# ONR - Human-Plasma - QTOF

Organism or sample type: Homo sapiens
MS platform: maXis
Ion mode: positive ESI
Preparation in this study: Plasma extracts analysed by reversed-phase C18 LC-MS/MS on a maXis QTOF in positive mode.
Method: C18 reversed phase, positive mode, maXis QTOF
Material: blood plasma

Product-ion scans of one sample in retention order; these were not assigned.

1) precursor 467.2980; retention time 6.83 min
467.2971 100
465.2805 21
314.8356 4

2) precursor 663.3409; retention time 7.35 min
337.2743 9
230.1005 17
229.0977 100
183.0919 16
168.0794 6
156.0804 47

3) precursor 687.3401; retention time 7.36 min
458.2345 7
457.2313 30
439.2197 7
230.0986 21
229.0978 100
185.1065 10
183.0936 13
169.0833 5
168.0845 6
157.0825 11
156.0810 61

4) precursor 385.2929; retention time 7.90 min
385.2931 100
355.2197 4
324.3250 11
211.0633 4

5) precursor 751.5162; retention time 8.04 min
751.5157 100
195.0982 5

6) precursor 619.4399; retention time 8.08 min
619.4399 100
558.0161 23
541.0106 5
540.0067 69
477.9891 24
475.9940 15
457.9847 5
455.9852 10
415.9709 9
413.9789 11
393.9703 15
351.9608 5
331.9555 7
289.9441 4

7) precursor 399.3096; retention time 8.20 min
399.3077 100
343.2268 9
312.2976 9
311.2944 24
237.1075 6
209.0770 6
161.1313 14
147.1143 5
135.1150 5
123.0436 6
105.0713 5

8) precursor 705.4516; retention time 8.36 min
375.2128 9
329.2073 15
233.0774 35
217.0803 100
216.0730 9
203.0653 11
188.0773 70
187.0712 21
173.0543 36
145.0219 25
131.0074 11
116.9923 10
103.9842 33
90.9757 8

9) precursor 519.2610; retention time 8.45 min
519.2620 100
517.3793 10
516.3771 3
419.2342 4
363.1707 6
307.1123 6
251.0441 5
231.1458 4
195.0965 4
123.0432 4

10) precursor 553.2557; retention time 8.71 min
553.2554 81
551.6340 48
550.6282 100
419.1806 5

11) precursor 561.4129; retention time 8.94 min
561.4128 100
559.4161 7
558.3858 1
543.4033 2
339.2555 1
337.2336 1
310.3094 4
303.2206 2
302.2156 9
301.2123 7
282.2787 4
281.2938 1
281.1719 2
209.0769 1

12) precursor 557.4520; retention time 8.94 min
555.2448 7
554.2648 4
543.4003 8
514.3575 8
513.3569 16
496.3410 4
337.2325 5
302.2138 19
301.2119 100
281.1709 5
257.1130 6
140.0682 11

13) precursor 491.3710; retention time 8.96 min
491.3684 100
489.3448 14
455.3120 5
269.1422 7
268.1364 21
211.0697 22

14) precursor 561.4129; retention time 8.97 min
561.4131 100
559.4080 23
559.1315 43
339.2493 11
337.2340 4
327.3336 4
310.3111 11
309.3292 3
299.3024 3
283.1825 5
282.2793 13
281.2989 3
281.1696 6
80.9485 3

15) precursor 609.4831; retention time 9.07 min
607.4572 8
607.3901 30
606.4339 5
515.3024 6
335.2165 7
328.2302 18
327.2278 100
283.2658 17
205.1184 5
195.0994 6
181.0833 6
177.1664 6
133.1007 6
125.0956 6

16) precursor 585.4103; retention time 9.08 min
585.4081 22
583.4011 9
582.6182 8
362.2329 32
361.2326 100
209.0804 10
199.1337 6

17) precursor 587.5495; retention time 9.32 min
587.5529 100
585.3447 5
471.3409 5
450.3533 6
339.2515 12

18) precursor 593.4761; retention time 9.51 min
593.4740 74
591.4596 100
590.4423 5
559.4727 6
391.3569 5
340.2545 16
339.2509 79
311.2182 13
307.2616 12
279.2299 5
275.1962 4
109.1007 4
95.0862 4

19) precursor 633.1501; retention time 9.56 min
633.1494 100
631.4944 1
631.4493 1
359.0601 1
357.0687 7
356.0720 3
355.0700 4
343.0146 1
301.0619 2
300.0631 1
299.0655 2
287.0012 1
225.0466 2
223.0626 5

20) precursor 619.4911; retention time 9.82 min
619.4895 99
617.4755 21
558.0161 31
540.0063 100
477.9881 38
475.9953 22
455.9877 19
415.9731 11
413.9791 11
393.9713 21
340.2547 19
339.2502 90
337.2347 11
331.9550 12

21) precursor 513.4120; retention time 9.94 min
513.4135 100
511.3635 5
511.2932 7
360.7633 5
284.8166 6
283.2607 8
256.2647 8
242.8483 6
185.8867 5
184.8864 11
80.9482 8

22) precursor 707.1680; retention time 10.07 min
707.1688 100
373.0986 2
361.0254 2
360.0309 1
359.0263 2
358.0704 1
357.0678 5
356.0686 4
355.0727 5
343.0182 1
299.0615 2
285.0124 2
225.0405 1
223.0643 2

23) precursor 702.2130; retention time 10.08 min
429.0880 22
371.1020 22
359.0301 35
357.0669 16
356.0690 45
355.0693 100
341.0190 25
300.0612 16
299.0625 36
285.0087 28
281.0504 21
225.0448 15
223.0630 40
149.0449 15

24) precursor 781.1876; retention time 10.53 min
781.1865 100
431.0853 4
373.0952 3
372.0952 3
371.0995 3
361.0223 4
357.0709 5
356.0719 7
355.0688 8
343.0155 2
341.0204 4
299.0688 3
281.0533 3
223.0630 5

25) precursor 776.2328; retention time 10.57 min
429.0846 21
373.0941 13
371.1039 29
360.0272 13
359.0282 19
357.0657 14
356.0697 35
355.0729 100
342.0227 14
301.0586 16
299.0637 46
285.0112 19
281.0518 31
223.0632 33

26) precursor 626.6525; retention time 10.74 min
625.0316 11
624.0314 72
623.0314 100
542.0129 14
541.0179 11
540.0101 10
478.9910 11
476.9988 5
475.9894 5
413.9822 6
394.9693 5
393.9699 4
190.9013 12
123.0426 9

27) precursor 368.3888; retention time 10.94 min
368.3889 100
237.1084 4
209.0761 4
181.0821 4
123.0413 6
102.0895 5

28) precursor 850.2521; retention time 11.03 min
429.0874 21
372.1028 17
371.1029 41
360.0327 13
359.0273 27
357.0699 23
356.0722 43
355.0698 100
341.0189 25
300.0620 14
299.0623 24
285.0108 14
281.0501 19
223.0646 14

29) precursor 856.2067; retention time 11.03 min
856.2101 100
374.0861 7
373.1002 8
361.0319 10
360.0278 7
359.0242 7
358.0698 8
357.0684 30
356.0757 18
355.0720 20
299.0724 6
283.0509 7
190.9026 9
91.0554 7

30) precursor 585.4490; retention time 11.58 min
585.4513 100
583.2920 4
329.1627 3
281.1337 4
255.1158 4
253.1392 5
238.1132 4
237.1109 6
223.0963 4
209.0787 6
197.0785 4
173.0786 4
123.0400 8
80.9466 8

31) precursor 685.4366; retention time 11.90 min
685.4360 100

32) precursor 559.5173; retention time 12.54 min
559.5173 100
557.4857 4
557.4108 5
557.3605 4
267.1539 6
265.1034 4
237.1092 6
216.9239 6
210.0844 4
197.0795 6
195.1031 4
181.0812 7
123.0417 5
90.9771 4

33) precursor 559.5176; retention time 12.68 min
559.5157 100
557.4917 6
557.4338 7
297.1356 4
271.1196 4
255.1246 4
226.9507 6
217.0827 4
211.0906 4
181.0848 9
177.0884 4
153.0527 5
129.9867 4
123.0404 7

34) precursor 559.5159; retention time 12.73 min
559.5157 100
557.4194 7
329.1656 7
293.1257 4
255.1185 10
209.0778 12
197.0764 4
181.0831 9
179.0665 5
158.9626 4
137.0602 5
132.9863 6
123.0418 5
90.9765 9

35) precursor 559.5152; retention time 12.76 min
559.5178 100
557.4223 7
557.2972 4
251.1264 6
237.1098 5
209.0789 5
197.0780 7
191.0298 4
179.0653 5
178.0931 4
158.9639 8
132.9870 5
123.0405 7
90.9771 6

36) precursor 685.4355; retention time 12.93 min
685.4346 100
683.4284 8
353.1586 4
275.1220 4
255.1173 7
237.1102 6
226.9557 9
205.0845 6
195.0976 6
181.0842 7
123.0423 6

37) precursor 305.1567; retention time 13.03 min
305.1567 100
303.1396 12
249.1103 5
80.9471 5

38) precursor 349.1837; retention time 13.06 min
349.1834 100
347.1686 21
293.1367 5
291.1617 6
237.1070 4
211.0916 3
80.9479 5
